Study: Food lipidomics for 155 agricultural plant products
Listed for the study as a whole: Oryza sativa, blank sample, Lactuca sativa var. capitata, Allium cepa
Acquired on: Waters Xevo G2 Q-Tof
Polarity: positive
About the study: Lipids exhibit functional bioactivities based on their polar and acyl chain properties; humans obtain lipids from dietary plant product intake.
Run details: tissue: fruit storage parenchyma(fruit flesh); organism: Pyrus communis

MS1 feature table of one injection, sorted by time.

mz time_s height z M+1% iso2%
156.139 314 3.1e2 - - -
896.539 314 2.5e2 - - -
183.140 314 4.6e2 - - -
712.487 314 7.2e2 - - -
149.026 314 6.8e2 - - -
190.962 314 5.5e2 - - -
128.108 314 3.9e2 - - -
883.662 314 3.1e2 - - -
149.023 314 8.4e2 - - -
190.959 314 7.5e2 - - -
183.105 314 3.1e2 - - -
114.092 314 2.7e2 - - -
155.117 314 2.5e2 - - -
892.537 315 8.2e2 - - -
868.665 315 4.9e2 - - -
850.701 315 4.1e2 - - -
882.648 315 3.7e2 - - -
895.541 316 8.3e2 - - -
789.606 316 7.3e2 - - -
868.686 316 5.5e2 1 45 -
847.681 316 4.6e2 - - -
718.538 316 3.3e2 - - -
789.648 317 4.4e2 - - -
279.155 317 4.1e2 - - -
875.722 318 7.4e2 - - -
759.565 318 6.3e2 - - -
580.535 318 3.8e2 - - -
171.154 318 3.6e2 - - -
301.221 318 2.4e2 - - -
714.477 318 6.0e2 - - -
780.548 318 2.8e2 - - -
785.589 319 6.6e2 - - -
892.497 319 5.4e2 - - -
669.428 319 3.8e2 - - -
671.468 319 3.1e2 - - -
712.495 319 3.1e2 - - -
885.573 319 3.0e2 - - -
666.603 319 2.5e2 - - -
586.545 319 3.3e2 - - -
207.159 319 2.8e2 - - -
199.164 319 2.6e2 - - -
790.631 319 2.6e2 - - -
552.434 319 2.4e2 - - -
595.477 320 2.6e2 - - -
427.379 320 4.4e2 - - -
830.676 320 2.5e2 - - -
695.468 320 2.4e2 - - -
816.667 320 4.1e2 - - -
301.211 320 3.8e2 - - -
167.034 320 3.7e2 - - -
1024.706 320 3.5e2 - - -
629.509 320 2.7e2 - - -
188.958 321 7.6e2 - - -
1019.754 321 5.6e2 - - -
586.536 321 4.7e2 - - -
628.587 321 2.4e2 - - -
761.587 321 7.7e2 - - -
691.518 321 2.8e2 - - -
717.525 321 3.1e2 - - -
867.693 321 2.5e2 - - -
169.134 322 8.4e2 - - -
690.500 322 6.0e2 - - -
790.598 322 2.4e2 - - -
125.107 322 4.1e2 - - -
151.124 322 4.1e2 - - -
697.468 322 2.7e2 - - -
155.117 322 2.4e2 - - -
656.605 322 4.8e2 - - -
187.128 322 3.7e2 - - -
693.446 322 3.5e2 - - -
153.125 322 2.4e2 - - -
656.619 323 6.6e2 1 37 -
633.490 323 4.7e2 - - -
689.494 323 4.6e2 - - -
551.499 323 4.2e2 1 24 -
774.614 323 3.0e2 - - -
158.153 323 2.7e2 - - -
142.124 323 2.6e2 - - -
641.586 323 4.2e2 - - -
716.526 323 4.1e2 - - -
715.513 323 2.6e2 - - -
683.602 323 4.0e2 - - -
596.527 324 8.2e2 - - -
682.607 324 8.0e2 - - -
850.664 324 7.5e2 - - -
641.597 324 5.6e2 - - -
653.580 324 5.3e2 - - -
628.571 324 3.7e2 - - -
188.198 324 2.6e2 - - -
596.538 325 6.5e2 - - -
207.162 325 4.4e2 - - -
578.536 325 3.8e2 - - -
728.639 325 3.5e2 - - -
851.699 325 2.6e2 - - -
689.483 325 2.4e2 - - -
139.123 325 4.7e2 - - -
627.549 325 2.6e2 - - -
809.670 326 7.7e2 - - -
614.578 326 7.1e2 - - -
301.215 326 4.5e2 - - -
